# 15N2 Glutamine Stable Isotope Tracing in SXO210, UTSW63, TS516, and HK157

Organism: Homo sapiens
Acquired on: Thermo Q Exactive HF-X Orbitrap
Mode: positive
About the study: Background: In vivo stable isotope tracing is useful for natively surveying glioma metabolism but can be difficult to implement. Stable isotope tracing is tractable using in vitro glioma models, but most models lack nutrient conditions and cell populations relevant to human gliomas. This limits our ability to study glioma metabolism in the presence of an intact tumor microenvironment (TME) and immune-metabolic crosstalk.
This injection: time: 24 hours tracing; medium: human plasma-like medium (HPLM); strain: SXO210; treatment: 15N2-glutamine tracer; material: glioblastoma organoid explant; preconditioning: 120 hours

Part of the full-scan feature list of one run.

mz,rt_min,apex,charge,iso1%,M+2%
204.123,4.29,1.5e5,-,-,-
212.101,4.29,8.8e4,-,-,-
182.190,4.29,7.2e4,-,-,-
617.466,4.29,4.2e4,-,-,-
134.117,4.31,7.3e5,-,-,-
178.986,4.31,7.3e4,-,-,-
192.069,4.31,6.7e4,-,-,-
468.388,4.31,5.6e4,-,-,-
82.065,4.31,3.4e4,-,-,-
110.060,4.33,5.9e4,-,-,-
459.349,4.33,4.8e4,-,-,-
339.289,4.33,4.4e4,-,-,-
214.099,4.33,4.4e4,-,-,-
198.185,4.33,4.0e4,-,-,-
99.055,4.35,6.5e5,-,-,-
104.107,4.35,3.8e5,-,-,-
205.118,4.35,1.2e5,-,-,-
118.065,4.35,8.2e4,-,-,-
261.159,4.35,5.4e4,-,-,-
272.150,4.35,5.0e4,-,-,-
246.170,4.37,1.1e6,1,8,-
131.081,4.37,1.1e5,-,-,-
141.113,4.37,7.0e4,-,-,-
634.451,4.37,6.9e4,-,-,-
111.092,4.37,6.5e4,-,-,-
297.159,4.37,5.3e4,-,-,-
118.110,4.37,5.3e4,-,-,-
157.134,4.37,5.0e4,-,-,-
308.279,4.37,4.8e4,-,-,-
192.138,4.37,4.5e4,-,-,-
293.169,4.37,3.9e4,-,-,-
511.322,4.39,1.7e5,1,30,-
241.203,4.39,1.0e5,-,-,-
400.243,4.39,5.8e4,-,-,-
748.542,4.39,5.3e4,-,-,-
291.252,4.39,4.8e4,-,-,-
74.071,4.39,4.0e4,-,-,-
232.190,4.39,3.6e4,-,-,-
134.114,4.41,2.3e5,-,-,-
132.065,4.41,9.7e4,-,-,-
364.320,4.41,3.6e4,-,-,-
152.070,4.43,1.9e5,-,-,-
134.146,4.43,1.3e5,-,-,-
424.362,4.43,5.7e4,-,-,-
190.107,4.43,4.2e4,-,-,-
88.022,4.45,9.1e4,-,-,-
168.113,4.45,6.8e4,-,-,-
422.183,4.45,5.9e4,-,-,-
200.968,4.45,4.5e4,-,-,-
332.170,4.47,7.9e4,-,-,-
190.050,4.47,6.1e4,-,-,-
465.142,4.47,5.0e4,-,-,-
169.097,4.47,4.7e4,-,-,-
456.403,4.47,3.9e4,-,-,-
239.138,4.47,3.6e4,-,-,-
246.997,4.47,3.4e4,-,-,-
496.420,4.47,3.3e4,-,-,-
138.055,4.49,9.3e4,-,-,-
160.097,4.49,8.5e4,-,-,-
86.111,4.49,7.9e4,-,-,-
184.108,4.49,4.5e4,-,-,-
244.154,4.51,5.5e5,1,17,-
116.107,4.51,5.2e5,-,-,-
182.117,4.51,2.8e5,-,-,-
96.064,4.51,1.2e5,-,-,-
135.114,4.51,1.1e5,-,-,-
194.997,4.51,1.0e5,-,-,-
231.134,4.51,7.5e4,-,-,-
231.124,4.51,6.9e4,-,-,-
479.191,4.51,5.6e4,-,-,-
751.546,4.51,4.7e4,-,-,-
77.802,4.51,4.0e4,-,-,-
171.149,4.52,1.4e6,-,-,-
160.114,4.52,2.3e5,-,-,-
166.086,4.52,1.6e5,-,-,-
137.059,4.52,1.4e5,-,-,-
603.534,4.52,7.1e4,-,-,-
128.071,4.52,6.2e4,-,-,-
274.164,4.52,6.2e4,-,-,-
234.150,4.52,5.7e4,-,-,-
382.044,4.52,5.4e4,-,-,-
137.046,4.52,4.9e4,-,-,-
244.932,4.52,4.0e4,-,-,-
148.042,4.54,1.1e6,1,8,-
276.983,4.54,3.0e5,-,-,-
269.101,4.54,2.7e5,-,-,-
176.037,4.54,2.0e5,-,-,-
372.077,4.54,1.2e5,-,-,-
296.169,4.54,5.0e4,-,-,-
162.112,4.54,4.3e4,-,-,-
134.121,4.56,5.6e5,-,-,-
377.145,4.56,9.7e4,-,-,-
249.123,4.56,9.1e4,-,-,-
134.124,4.56,9.1e4,-,-,-
131.162,4.56,5.0e4,-,-,-
304.898,4.56,4.8e4,-,-,-
229.154,4.56,4.6e4,-,-,-
152.117,4.56,4.3e4,-,-,-
112.087,4.58,1.1e6,-,-,-
164.128,4.58,2.4e5,-,-,-
